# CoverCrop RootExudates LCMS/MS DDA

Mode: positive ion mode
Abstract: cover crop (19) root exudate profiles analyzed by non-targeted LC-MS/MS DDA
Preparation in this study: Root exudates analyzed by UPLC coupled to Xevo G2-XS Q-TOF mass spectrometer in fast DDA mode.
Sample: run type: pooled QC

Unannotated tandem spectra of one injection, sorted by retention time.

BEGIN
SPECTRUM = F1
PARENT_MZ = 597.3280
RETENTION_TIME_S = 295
#m/z (Th)	int
112.113	22
131.092	34
147.046	27
187.085	25
203.074	56
204.186	25
228.160	25
241.023	26
256.217	19
298.131	19
315.108	19
327.187	19
354.242	36
354.279	47
371.092	23
379.712	19
382.167	19
394.989	19
423.231	26
479.214	25
539.185	100
545.792	55
END

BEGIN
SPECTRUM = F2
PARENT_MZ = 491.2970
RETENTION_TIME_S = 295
#m/z (Th)	int
114.096	33
121.067	38
141.093	48
157.013	34
158.094	86
224.180	32
228.163	32
229.112	35
231.056	32
246.975	47
263.083	41
277.987	35
323.721	42
343.327	57
405.071	56
410.314	34
427.295	100
427.778	97
444.095	34
447.226	46
447.293	35
474.199	47
END

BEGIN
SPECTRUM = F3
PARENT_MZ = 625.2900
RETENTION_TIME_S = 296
#m/z (Th)	int
130.049	29
147.078	100
149.073	35
172.105	38
244.073	33
263.200	31
273.101	36
289.989	40
329.061	38
409.192	29
462.232	79
469.812	29
477.217	51
479.099	38
521.726	36
524.273	32
538.872	32
551.749	39
565.208	37
567.302	38
569.369	38
576.897	29
END

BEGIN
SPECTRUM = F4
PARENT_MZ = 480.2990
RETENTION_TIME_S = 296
#m/z (Th)	int
95.063	23
114.092	59
207.065	100
215.094	25
239.031	36
265.103	64
279.204	36
279.213	36
284.025	38
295.216	60
299.168	23
351.240	57
351.756	48
352.250	24
407.788	63
408.298	30
424.285	25
434.218	22
437.212	24
438.275	25
462.340	22
480.294	51
END

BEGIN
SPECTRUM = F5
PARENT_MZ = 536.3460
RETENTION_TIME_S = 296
#m/z (Th)	int
170.054	11
207.064	15
207.073	11
207.125	20
229.048	20
229.060	12
264.091	11
331.077	11
332.156	20
344.252	11
349.748	11
392.281	10
399.789	14
414.193	14
421.104	11
437.339	12
464.332	31
464.834	33
472.859	12
473.344	11
528.316	10
536.341	100
END

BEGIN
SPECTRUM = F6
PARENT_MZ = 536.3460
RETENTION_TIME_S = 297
#m/z (Th)	int
100.118	42
114.090	59
167.069	39
224.130	56
265.111	48
308.676	47
340.259	54
341.246	39
377.771	38
393.127	62
421.110	100
436.338	87
458.312	46
464.325	71
464.351	52
477.685	48
492.370	38
495.092	84
513.857	55
519.203	60
527.874	55
528.218	42
END

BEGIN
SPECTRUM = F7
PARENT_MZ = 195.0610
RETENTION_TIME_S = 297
#m/z (Th)	int
65.041	14
72.936	9
79.060	4
91.058	12
92.049	100
93.059	6
100.034	5
108.961	9
119.059	6
123.090	4
135.053	6
135.080	5
140.110	5
165.070	6
167.089	6
193.084	5
END

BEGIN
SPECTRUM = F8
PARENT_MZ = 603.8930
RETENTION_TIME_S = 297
#m/z (Th)	int
144.113	68
219.152	61
231.063	53
245.126	78
275.131	53
310.112	56
317.093	53
365.201	54
390.172	51
402.121	71
424.254	75
456.732	76
470.102	51
477.291	51
491.207	100
510.320	51
538.870	58
540.711	51
564.278	86
566.182	64
579.902	59
586.199	58
END

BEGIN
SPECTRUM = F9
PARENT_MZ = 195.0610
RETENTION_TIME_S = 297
#m/z (Th)	int
65.033	5
72.042	5
72.943	6
91.056	22
92.047	24
92.053	100
95.050	8
105.052	24
107.091	7
108.059	6
109.107	5
113.962	9
113.971	10
132.064	6
136.048	6
136.056	7
136.077	6
152.060	20
166.071	19
167.083	8
180.081	10
180.100	8
END

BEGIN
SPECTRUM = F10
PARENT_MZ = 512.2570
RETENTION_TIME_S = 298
#m/z (Th)	int
111.042	23
149.099	28
192.079	27
195.137	33
210.106	25
219.105	54
235.185	43
265.105	32
266.217	46
275.712	73
288.064	38
291.111	34
339.764	29
356.073	25
363.170	25
414.150	46
422.214	24
455.230	100
476.267	37
481.329	40
493.746	60
495.223	33
END

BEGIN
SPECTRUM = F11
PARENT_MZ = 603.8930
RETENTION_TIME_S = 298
#m/z (Th)	int
104.111	25
196.959	32
281.131	39
320.773	35
323.043	30
323.174	30
324.658	100
436.335	32
451.217	34
460.131	32
481.903	39
492.229	29
497.498	38
498.077	35
504.257	50
522.257	27
530.280	82
562.254	30
564.056	30
573.386	27
578.229	42
581.390	55
END

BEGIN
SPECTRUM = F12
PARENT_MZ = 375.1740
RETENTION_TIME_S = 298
#m/z (Th)	int
111.051	89
112.109	47
114.090	54
117.071	48
149.022	53
162.093	57
212.179	51
212.214	42
231.076	52
236.165	48
239.095	48
262.145	52
275.138	54
285.239	46
293.156	75
293.843	47
307.033	46
315.183	100
317.164	57
317.185	91
317.197	67
358.255	58
END

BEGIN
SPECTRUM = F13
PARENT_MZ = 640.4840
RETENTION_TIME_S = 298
#m/z (Th)	int
195.142	69
207.108	50
208.144	57
265.115	50
344.306	52
348.129	88
379.110	48
417.188	67
423.116	69
440.210	74
483.495	59
501.278	100
511.300	72
538.855	60
567.242	69
574.232	62
603.912	76
622.474	64
624.381	65
626.509	62
631.872	64
635.866	52
END

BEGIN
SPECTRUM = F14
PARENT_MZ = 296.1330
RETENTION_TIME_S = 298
#m/z (Th)	int
98.031	4
109.059	10
114.096	6
121.066	12
122.060	6
129.076	4
135.114	9
136.094	6
153.073	7
159.041	6
168.071	6
175.150	4
178.064	8
195.077	4
197.110	6
207.075	4
214.086	100
214.099	16
215.095	14
223.105	7
263.005	4
END

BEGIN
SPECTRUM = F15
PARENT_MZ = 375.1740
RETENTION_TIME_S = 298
#m/z (Th)	int
100.079	16
104.116	13
128.071	15
149.028	45
156.143	18
168.881	22
193.094	18
195.109	18
201.087	15
201.117	24
205.130	13
207.070	15
208.042	13
211.152	13
293.104	34
294.187	14
294.746	18
303.184	19
306.099	15
317.197	100
344.033	14
351.763	13
END

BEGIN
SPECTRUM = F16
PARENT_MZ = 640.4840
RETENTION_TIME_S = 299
#m/z (Th)	int
192.079	44
216.051	58
245.147	57
294.168	47
299.160	65
331.138	44
378.027	44
389.169	40
417.159	35
450.706	35
454.341	35
466.211	34
473.227	51
478.145	45
517.179	100
540.259	51
590.298	33
603.043	54
618.938	56
622.930	43
623.310	66
631.843	55
END

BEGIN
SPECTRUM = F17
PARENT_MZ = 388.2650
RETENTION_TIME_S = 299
#m/z (Th)	int
100.119	11
114.091	37
196.175	16
212.117	26
219.083	13
227.180	18
255.066	12
306.083	16
311.038	13
311.055	100
311.074	16
312.061	11
312.264	11
315.092	13
340.279	15
349.226	10
357.291	13
368.748	19
370.142	11
371.077	11
371.225	11
388.260	28
END

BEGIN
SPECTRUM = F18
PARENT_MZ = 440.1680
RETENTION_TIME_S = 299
#m/z (Th)	int
112.109	53
114.097	58
149.027	100
171.100	44
207.067	85
208.060	41
210.153	96
223.131	41
232.982	41
283.074	41
297.257	78
306.212	44
323.220	55
323.249	55
347.210	48
353.090	42
358.139	61
359.130	55
364.167	50
395.198	46
422.236	64
422.265	49
END

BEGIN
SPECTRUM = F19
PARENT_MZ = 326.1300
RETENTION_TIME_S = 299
#m/z (Th)	int
72.087	29
95.085	27
100.109	23
114.092	100
125.094	27
150.101	30
155.072	38
165.024	25
167.037	35
196.179	35
197.100	26
198.057	21
202.051	21
204.988	26
213.206	35
227.174	24
234.076	30
235.076	31
243.119	23
262.059	25
267.085	23
285.104	24
END

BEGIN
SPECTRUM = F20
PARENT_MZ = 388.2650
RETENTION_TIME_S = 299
#m/z (Th)	int
114.092	13
114.098	5
169.069	5
180.178	7
181.128	5
183.079	5
192.038	4
211.082	6
223.075	4
225.156	7
232.070	6
238.062	6
255.069	7
274.120	6
285.158	5
311.059	100
327.082	9
327.095	7
329.136	5
329.179	6
341.262	10
371.078	4
END

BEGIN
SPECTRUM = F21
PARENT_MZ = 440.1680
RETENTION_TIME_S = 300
#m/z (Th)	int
83.085	39
96.081	33
155.134	50
186.026	31
198.077	52
201.205	41
245.108	100
246.051	33
252.138	31
265.116	42
269.162	33
282.075	34
322.151	34
328.270	52
355.128	66
358.124	42
360.013	31
365.246	56
369.129	38
393.211	39
426.760	34
427.728	45
END

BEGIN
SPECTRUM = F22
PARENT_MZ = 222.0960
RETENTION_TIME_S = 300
#m/z (Th)	int
122.947	5
131.058	6
147.009	6
177.127	5
192.079	9
194.098	10
206.098	6
207.105	100
208.109	14
END

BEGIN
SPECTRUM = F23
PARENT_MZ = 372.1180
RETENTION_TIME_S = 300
#m/z (Th)	int
100.113	10
103.058	18
121.063	41
147.046	16
150.092	26
162.037	11
173.064	12
175.037	13
177.054	16
177.060	37
203.033	100
203.042	31
205.053	20
234.087	18
253.080	12
271.083	13
321.034	10
327.087	10
336.118	10
336.127	20
337.136	10
354.129	19
END

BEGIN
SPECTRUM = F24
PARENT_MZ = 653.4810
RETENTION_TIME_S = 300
#m/z (Th)	int
180.104	33
207.056	59
207.069	100
208.071	52
244.148	28
266.214	51
344.146	34
351.095	55
354.138	29
374.791	28
390.203	28
410.298	87
425.113	36
441.075	31
453.362	50
454.336	31
573.920	33
612.233	51
618.354	28
630.798	50
632.217	31
636.450	52
END

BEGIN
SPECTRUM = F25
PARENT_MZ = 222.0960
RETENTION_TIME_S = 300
#m/z (Th)	int
89.011	4
93.990	9
120.004	7
121.061	8
124.044	4
134.107	4
134.994	4
140.989	4
147.010	10
149.025	9
166.084	8
180.101	5
186.002	5
194.100	5
194.107	6
206.097	9
207.105	100
208.101	9
208.114	24
220.108	5
END

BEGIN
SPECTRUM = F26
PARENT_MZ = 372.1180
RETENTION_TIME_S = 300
#m/z (Th)	int
79.054	7
121.065	29
122.070	10
131.056	5
134.113	8
145.130	6
160.077	7
166.088	9
177.055	7
203.036	100
204.040	25
205.054	32
221.043	7
256.100	6
273.116	10
290.175	8
292.101	10
302.220	7
305.115	10
334.245	7
354.136	7
363.216	10
END

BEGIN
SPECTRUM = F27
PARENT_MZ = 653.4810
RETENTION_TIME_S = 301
#m/z (Th)	int
207.066	45
227.180	18
265.230	18
344.144	17
344.157	32
393.277	21
399.095	21
410.296	17
454.335	32
472.229	17
491.404	36
522.429	34
581.656	21
603.933	36
607.254	17
609.197	28
609.322	22
611.470	25
632.365	31
635.488	29
636.443	18
653.487	100
END

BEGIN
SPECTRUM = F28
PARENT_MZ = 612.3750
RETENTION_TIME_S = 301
#m/z (Th)	int
94.076	11
104.106	22
205.081	11
351.111	11
366.055	12
369.250	11
381.118	12
395.103	10
431.238	12
457.118	11
480.981	21
501.900	11
543.360	16
567.269	12
569.185	11
573.858	17
577.155	12
583.349	24
591.442	13
596.276	20
596.418	14
612.376	100
END

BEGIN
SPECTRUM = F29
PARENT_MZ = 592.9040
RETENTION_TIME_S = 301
#m/z (Th)	int
211.165	89
227.182	44
291.158	33
309.084	42
351.266	51
351.748	32
393.801	38
407.786	30
414.210	38
416.305	57
446.818	34
464.263	41
464.344	43
464.836	48
470.394	32
520.878	100
521.871	41
529.403	61
560.739	37
563.385	44
571.268	35
592.908	88
END

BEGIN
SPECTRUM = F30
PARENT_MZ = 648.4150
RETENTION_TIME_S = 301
#m/z (Th)	int
112.114	50
149.020	49
177.113	43
185.082	35
253.092	53
299.205	34
301.222	40
307.085	96
311.194	45
365.196	48
365.215	66
366.205	55
368.230	77
425.196	42
445.172	32
491.216	41
524.970	32
561.134	38
577.841	100
605.671	45
605.874	51
631.266	38
END

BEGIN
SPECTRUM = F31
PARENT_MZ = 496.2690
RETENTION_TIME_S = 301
#m/z (Th)	int
97.069	16
115.097	10
130.091	12
149.030	14
150.101	12
159.000	13
181.044	15
207.064	38
210.160	19
254.171	23
265.098	13
265.112	100
318.674	11
366.687	18
374.257	10
379.012	18
450.159	14
451.246	16
461.328	10
463.189	13
479.226	16
496.275	41
END

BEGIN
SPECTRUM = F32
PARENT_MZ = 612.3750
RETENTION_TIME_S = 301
#m/z (Th)	int
96.079	28
194.119	34
207.063	43
313.088	32
313.147	29
321.124	42
329.074	100
330.072	62
355.278	36
363.266	32
370.209	36
374.978	34
415.136	33
428.020	65
431.131	28
437.140	69
486.353	56
494.450	45
530.925	46
568.352	66
569.346	53
594.451	38
END

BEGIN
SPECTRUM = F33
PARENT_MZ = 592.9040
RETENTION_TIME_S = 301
#m/z (Th)	int
114.092	24
114.099	30
228.156	26
407.793	37
414.201	57
429.245	30
456.347	30
457.016	34
464.336	45
511.871	26
520.884	24
521.370	31
521.387	74
535.584	27
555.988	35
575.279	29
575.301	43
575.374	56
577.284	39
584.403	100
584.913	44
585.421	36
END

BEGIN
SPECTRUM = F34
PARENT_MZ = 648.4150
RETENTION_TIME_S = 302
#m/z (Th)	int
149.071	25
171.000	22
267.148	25
293.218	40
307.151	100
348.019	20
365.191	81
367.052	42
427.100	28
465.133	27
469.353	18
494.443	23
573.162	18
573.203	18
589.202	23
594.292	19
616.307	18
619.278	32
630.221	20
632.174	44
636.944	30
640.218	18
END

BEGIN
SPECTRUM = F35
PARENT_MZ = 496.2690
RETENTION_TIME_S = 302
#m/z (Th)	int
128.068	32
149.025	45
149.033	33
169.085	30
181.051	29
207.068	71
214.144	30
253.720	76
265.113	58
289.120	47
303.039	29
309.207	37
337.219	78
341.775	33
361.184	28
390.293	28
394.181	46
399.134	60
461.338	30
475.742	58
479.251	28
496.268	100
END

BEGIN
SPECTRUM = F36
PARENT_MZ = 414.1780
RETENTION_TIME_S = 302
#m/z (Th)	int
96.055	16
114.091	62
133.088	10
141.119	19
149.024	15
154.058	27
163.152	13
184.176	11
196.182	40
207.067	100
210.146	15
211.004	14
220.190	15
225.057	13
227.188	11
241.139	11
265.121	11
296.120	12
329.204	13
371.147	11
373.202	11
396.258	13
END

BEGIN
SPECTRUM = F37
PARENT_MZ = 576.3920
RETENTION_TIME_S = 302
#m/z (Th)	int
149.036	46
177.114	82
207.067	78
227.185	38
232.168	79
265.126	46
266.107	45
416.253	36
453.112	51
477.142	40
496.005	40
502.729	44
526.842	51
553.276	100
553.772	62
554.262	63
554.380	78
554.878	100
554.908	81
558.318	51
558.376	47
568.787	40
END

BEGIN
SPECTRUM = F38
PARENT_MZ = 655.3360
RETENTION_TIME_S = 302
#m/z (Th)	int
118.093	12
147.076	20
147.084	39
148.081	15
162.915	14
187.192	27
231.177	12
289.104	13
307.179	11
329.068	100
331.085	33
373.112	15
383.124	11
455.021	13
461.205	11
476.394	17
477.198	41
525.380	11
598.102	13
624.303	11
638.164	17
646.687	14
END

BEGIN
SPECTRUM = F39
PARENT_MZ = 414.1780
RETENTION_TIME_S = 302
#m/z (Th)	int
100.120	17
114.088	23
114.095	54
115.094	17
121.034	16
149.023	50
153.103	15
189.018	13
207.067	100
210.160	17
211.001	13
219.031	23
228.160	15
229.974	18
241.080	23
266.086	19
275.092	20
283.063	24
297.151	20
359.087	12
381.126	16
396.298	15
END

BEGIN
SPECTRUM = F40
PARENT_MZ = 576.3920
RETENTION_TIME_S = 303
#m/z (Th)	int
114.089	43
133.087	43
189.020	46
207.068	100
208.072	92
226.086	51
247.045	57
265.106	48
355.165	51
362.092	46
380.024	45
396.078	45
404.474	49
435.164	48
436.142	46
455.130	75
479.190	97
531.262	55
545.244	56
553.772	53
554.374	72
554.881	79
END

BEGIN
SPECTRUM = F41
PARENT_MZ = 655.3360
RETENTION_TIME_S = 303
#m/z (Th)	int
119.060	13
130.043	9
130.054	16
147.052	14
147.080	95
148.078	12
151.083	11
161.059	25
165.112	8
302.144	10
329.066	100
329.085	18
330.072	25
331.086	11
344.153	10
407.689	9
435.033	8
457.174	8
477.734	13
536.193	12
561.301	15
618.804	9
END

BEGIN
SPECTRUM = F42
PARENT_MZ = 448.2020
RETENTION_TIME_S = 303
#m/z (Th)	int
114.060	47
132.018	28
145.024	46
149.024	21
157.050	25
204.980	65
207.062	31
207.070	100
207.078	31
213.022	30
216.957	34
217.187	23
256.123	24
259.118	25
263.025	26
291.022	22
304.164	24
329.197	21
403.221	23
412.317	21
441.041	38
442.956	48
END

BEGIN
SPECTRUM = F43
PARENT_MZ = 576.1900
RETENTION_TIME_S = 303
#m/z (Th)	int
149.026	28
167.033	31
198.040	36
202.114	17
207.065	46
207.075	89
227.054	69
256.078	100
265.061	75
265.108	71
413.072	63
415.064	16
415.082	27
435.148	17
435.658	46
435.674	19
471.118	43
472.118	29
526.868	16
531.336	18
553.258	25
554.882	18
END

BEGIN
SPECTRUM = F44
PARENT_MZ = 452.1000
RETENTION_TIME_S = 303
#m/z (Th)	int
112.116	14
143.050	13
149.019	20
149.025	59
150.027	38
196.169	19
207.059	31
207.066	100
207.101	10
220.950	15
233.147	25
249.049	14
265.111	27
279.009	14
291.206	12
291.976	11
302.064	10
338.081	12
368.979	13
370.979	14
389.935	13
416.142	25
END

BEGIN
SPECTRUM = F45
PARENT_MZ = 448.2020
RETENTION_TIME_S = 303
#m/z (Th)	int
114.094	37
132.022	100
159.048	46
182.063	51
204.981	39
207.066	46
216.961	46
216.974	50
248.107	43
263.024	55
272.917	33
315.078	29
319.742	30
348.266	37
350.933	41
388.241	71
405.260	37
412.143	33
430.098	36
430.304	33
431.190	37
448.198	42
END

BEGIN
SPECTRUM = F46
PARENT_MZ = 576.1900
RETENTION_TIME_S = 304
#m/z (Th)	int
167.030	22
189.031	14
207.064	100
207.073	25
218.052	15
227.055	23
227.065	17
247.050	15
256.071	17
256.080	32
257.080	19
265.056	19
265.104	18
265.114	44
349.123	12
395.066	13
413.083	27
435.158	40
435.654	32
471.106	22
473.130	18
554.390	13
END

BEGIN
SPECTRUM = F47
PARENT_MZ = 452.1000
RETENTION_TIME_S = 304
#m/z (Th)	int
121.025	18
149.024	100
149.032	41
155.071	13
167.038	12
195.102	18
207.061	57
207.071	80
210.985	11
220.956	16
224.046	17
247.170	19
278.979	11
278.998	39
279.016	12
281.042	10
312.175	25
324.978	11
339.121	11
368.978	16
369.973	14
379.198	10
END

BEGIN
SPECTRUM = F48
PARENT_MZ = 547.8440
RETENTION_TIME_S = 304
#m/z (Th)	int
55.059	30
207.064	39
210.155	32
212.164	33
221.129	36
229.122	33
246.118	32
267.039	29
314.071	32
347.151	47
361.109	32
371.751	59
386.130	31
386.146	51
404.262	30
415.206	51
447.220	53
470.954	51
492.566	46
501.360	36
507.308	31
531.187	100
END

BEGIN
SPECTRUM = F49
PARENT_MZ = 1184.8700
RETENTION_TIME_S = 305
#m/z (Th)	int
205.103	21
212.149	19
444.110	18
777.916	19
833.292	32
871.078	19
968.373	18
976.979	19
987.371	17
1048.959	17
1051.952	17
1060.732	25
1068.345	20
1069.269	38
1074.362	19
1115.366	20
1120.253	22
1122.305	20
1136.793	21
1150.266	18
1171.932	100
1174.929	20
END

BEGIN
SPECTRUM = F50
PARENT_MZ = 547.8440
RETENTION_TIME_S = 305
#m/z (Th)	int
177.109	35
207.063	98
265.116	54
284.140	34
285.128	51
291.120	34
329.187	57
336.244	41
350.760	44
369.179	36
401.178	40
403.318	39
419.187	45
426.942	40
431.215	100
434.304	37
439.719	40
458.360	58
483.103	51
491.198	39
505.239	61
529.315	36
END

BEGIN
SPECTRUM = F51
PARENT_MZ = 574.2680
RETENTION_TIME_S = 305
#m/z (Th)	int
89.060	94
133.090	74
164.116	87
179.120	35
190.071	56
209.173	52
231.876	33
323.165	34
372.917	33
400.066	41
417.146	34
437.813	34
452.817	34
469.143	34
482.865	100
493.109	35
520.249	34
545.293	39
563.424	32
566.275	44
567.411	46
568.341	71
END

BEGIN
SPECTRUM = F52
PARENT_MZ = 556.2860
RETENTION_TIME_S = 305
#m/z (Th)	int
89.058	39
89.063	45
111.049	51
273.135	100
274.134	41
298.205	39
303.095	33
305.173	37
306.068	31
360.079	34
393.207	30
459.241	32
475.181	37
481.245	34
499.266	52
500.893	28
512.338	34
538.311	30
539.157	30
544.344	35
547.277	60
556.280	36
END

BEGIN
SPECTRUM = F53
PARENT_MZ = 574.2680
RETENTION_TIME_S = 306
#m/z (Th)	int
112.112	62
132.044	51
133.085	67
151.038	52
156.086	38
187.145	80
222.073	44
227.167	47
309.115	67
348.244	42
352.714	46
357.167	41
360.120	65
409.277	52
452.204	52
453.340	43
489.061	54
493.167	65
494.327	100
501.591	51
516.363	42
545.283	100
END

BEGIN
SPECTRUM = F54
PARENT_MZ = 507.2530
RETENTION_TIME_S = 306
#m/z (Th)	int
121.066	41
165.060	34
179.037	32
191.106	32
207.066	62
225.106	44
226.065	32
229.146	45
237.161	37
282.159	35
337.216	100
350.175	42
361.223	46
380.164	34
403.038	38
405.125	66
408.162	39
436.322	43
464.177	35
464.316	49
464.863	79
473.716	40
END

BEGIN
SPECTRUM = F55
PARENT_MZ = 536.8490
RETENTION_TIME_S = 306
#m/z (Th)	int
83.094	13
114.092	21
140.071	43
152.115	20
157.052	12
211.149	20
294.713	19
336.262	12
351.249	16
351.759	12
407.791	18
408.276	17
408.291	22
408.779	39
408.800	28
454.331	17
464.328	14
464.827	100
465.333	65
481.265	12
518.350	11
520.313	15
END

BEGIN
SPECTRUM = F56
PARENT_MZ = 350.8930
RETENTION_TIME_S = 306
#m/z (Th)	int
109.048	19
114.093	100
121.029	20
141.114	15
145.109	12
148.129	44
149.017	19
149.027	17
165.094	12
189.007	21
210.132	17
210.152	16
220.180	15
252.122	16
252.133	16
253.081	13
289.179	14
293.166	20
308.062	13
311.182	67
326.283	22
333.215	26
END

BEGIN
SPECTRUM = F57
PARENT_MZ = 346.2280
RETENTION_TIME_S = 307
#m/z (Th)	int
72.048	14
97.109	10
101.030	11
139.050	12
149.026	100
149.036	15
150.032	15
171.007	44
171.020	15
198.061	9
207.065	56
221.129	15
229.050	36
246.144	9
264.082	12
264.165	15
265.120	40
265.162	9
305.155	9
307.151	13
317.213	12
328.118	10
END

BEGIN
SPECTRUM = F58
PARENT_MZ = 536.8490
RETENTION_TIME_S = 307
#m/z (Th)	int
114.092	21
140.066	22
149.020	21
207.066	77
210.154	32
258.065	26
323.154	27
326.296	37
350.117	32
351.247	23
351.747	26
364.123	20
371.091	22
381.110	27
408.289	57
408.775	25
419.174	29
431.099	20
464.328	21
464.341	51
464.839	100
473.840	20
END

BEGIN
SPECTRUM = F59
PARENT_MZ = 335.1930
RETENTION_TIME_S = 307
#m/z (Th)	int
110.985	22
119.087	21
121.027	22
135.075	24
135.083	19
147.124	20
149.026	83
160.007	14
163.074	100
164.083	29
181.082	43
188.998	23
189.008	27
189.022	17
190.011	38
203.107	17
207.065	28
237.001	57
247.041	13
247.051	37
318.220	18
335.191	28
END

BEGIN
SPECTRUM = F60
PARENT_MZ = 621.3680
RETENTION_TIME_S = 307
#m/z (Th)	int
83.084	15
182.124	13
207.065	22
277.116	11
305.109	11
340.113	9
388.111	10
413.067	11
413.306	12
466.249	9
492.160	12
521.364	22
534.150	11
534.287	10
559.190	9
561.898	10
562.208	10
562.549	11
603.286	17
603.308	10
605.346	11
621.367	100
END

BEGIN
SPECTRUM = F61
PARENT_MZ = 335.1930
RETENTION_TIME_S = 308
#m/z (Th)	int
117.024	10
121.034	17
135.080	13
149.028	100
160.010	27
163.075	31
164.079	9
181.084	16
189.002	31
189.143	13
193.018	9
200.161	10
207.071	14
209.018	9
226.173	9
247.051	26
248.050	11
254.119	20
265.056	21
275.213	9
318.250	10
335.192	12
END

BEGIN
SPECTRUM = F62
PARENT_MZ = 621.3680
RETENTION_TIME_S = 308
#m/z (Th)	int
64.979	13
207.068	34
275.058	16
288.050	18
322.728	16
323.148	18
339.111	18
340.957	27
341.172	16
365.198	13
406.116	31
413.081	100
423.659	15
423.845	15
429.259	13
438.005	13
462.114	13
512.303	23
521.370	21
534.777	22
603.310	38
607.432	15
END

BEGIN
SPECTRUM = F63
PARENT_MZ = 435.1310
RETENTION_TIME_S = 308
#m/z (Th)	int
112.112	4
113.058	8
149.024	100
167.037	15
189.029	6
198.035	12
207.068	91
208.068	6
247.042	6
247.056	14
265.057	14
265.109	11
336.112	4
337.021	37
338.023	10
338.040	4
339.017	6
355.032	6
395.071	4
413.074	21
414.082	6
415.067	4
END
